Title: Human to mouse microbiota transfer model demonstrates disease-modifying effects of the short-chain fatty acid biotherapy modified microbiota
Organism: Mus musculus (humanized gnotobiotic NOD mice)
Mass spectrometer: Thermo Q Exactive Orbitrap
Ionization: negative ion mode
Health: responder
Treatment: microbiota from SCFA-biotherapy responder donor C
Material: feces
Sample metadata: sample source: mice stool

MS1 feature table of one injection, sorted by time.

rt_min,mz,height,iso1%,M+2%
5.99,253.0506,4.1e5,-,-
6.02,243.1238,1.1e6,-,-
6.02,265.0919,6.8e5,-,-
6.05,100.9854,2.0e6,-,-
6.05,383.1270,3.9e5,-,-
6.05,229.1077,2.5e5,-,-
6.08,188.0926,2.6e5,-,-
6.09,367.2482,3.1e5,-,-
6.31,291.1354,2.6e5,-,-
6.34,290.6373,1.2e6,-,-
6.34,581.2782,3.9e5,-,-
6.44,382.1621,3.1e5,-,-
6.48,144.9752,8.6e5,-,-
6.58,115.0763,2.8e5,-,-
6.61,106.0409,9.7e5,-,-
6.63,129.0556,7.0e5,-,-
6.66,303.0903,4.4e5,-,-
6.67,289.1114,5.8e5,-,-
6.72,285.0616,4.1e5,-,-
6.72,256.0649,4.0e5,-,-
6.77,131.0712,6.0e5,-,-
6.77,263.0703,3.4e5,-,-
6.84,252.1352,2.9e5,-,-
6.87,250.1571,5.3e5,-,-
6.98,184.9677,3.1e5,-,-
6.98,250.6588,2.6e5,-,-
7.04,188.9391,3.2e5,-,-
7.10,106.0409,1.4e6,-,-
7.12,122.9674,3.7e5,-,-
7.13,283.1783,2.9e5,-,-
7.15,108.9960,4.7e5,-,-
7.21,94.9804,1.6e6,-,-
7.21,283.1134,4.4e5,-,-
7.21,191.0017,4.2e5,-,-
7.21,166.9572,2.7e5,-,-
7.26,135.9707,7.6e5,-,-
7.26,283.0950,3.8e5,-,-
7.26,194.9966,3.5e5,-,-
7.27,87.0449,2.0e6,-,-
7.29,227.2013,1.6e6,-,-
7.32,94.9804,1.9e6,-,-
7.35,293.1755,2.8e6,-,-
7.36,292.1450,2.8e5,-,-
7.38,221.1543,3.7e5,-,-
7.38,302.5987,2.7e5,-,-
7.39,106.0408,1.6e6,-,-
7.39,143.1075,9.2e5,-,-
7.39,285.1469,3.1e5,-,-
7.42,157.1231,4.1e5,-,-
7.44,199.1700,4.3e5,-,-
7.45,619.4201,4.1e5,-,-
7.47,116.9343,1.5e6,-,-
7.47,129.0918,5.1e5,-,-
7.47,330.6155,3.4e5,-,-
7.47,150.9890,3.2e5,-,-
7.47,491.2612,3.2e5,-,-
7.47,224.0201,3.1e5,-,-
7.48,315.0976,9.6e5,-,-
7.48,137.0241,6.2e5,-,-
7.48,239.1398,5.0e5,-,-
7.48,123.0561,3.8e5,-,-
7.48,157.0867,3.5e5,-,-
7.50,283.2639,1.2e6,-,-
7.50,292.9971,1.0e6,-,-
7.50,170.9755,6.8e5,-,-
7.50,583.2905,6.7e5,-,-
7.50,287.0231,6.2e5,-,-
7.50,232.0597,5.6e5,-,-
7.50,205.0987,4.6e5,-,-
7.51,316.1345,1.4e6,-,-
7.51,569.3023,1.2e6,-,-
7.51,446.1560,9.8e5,-,-
7.51,242.0666,7.2e5,-,-
7.51,231.0329,6.6e5,-,-
7.51,605.4042,4.5e5,-,-
7.51,207.0297,3.6e5,-,-
7.53,87.0449,2.8e6,-,-
7.53,611.2552,1.6e6,-,-
7.53,465.3217,1.3e6,-,-
7.53,123.9018,1.2e6,-,-
7.53,125.8997,1.1e6,-,-
7.53,376.9965,9.4e5,-,-
7.53,131.0710,7.4e5,-,-
7.53,187.9947,4.1e5,-,-
7.54,485.3258,1.3e6,45,-
7.54,301.1440,8.9e5,-,-
7.54,589.3022,6.7e5,-,-
7.54,327.2168,6.6e5,-,-
7.54,941.5094,4.6e5,-,-
7.56,556.3245,2.1e6,-,-
7.56,487.3062,1.7e6,-,-
7.56,740.4993,1.5e6,-,-
7.56,385.2334,1.2e6,-,-
7.59,170.0821,2.9e6,-,-
7.59,285.0596,2.6e6,-,-
7.59,292.1464,1.6e6,-,-
7.59,215.0922,1.6e6,-,-
7.60,256.0823,2.9e6,-,-
7.60,214.0718,2.8e6,-,-
7.60,235.0279,2.7e6,-,-
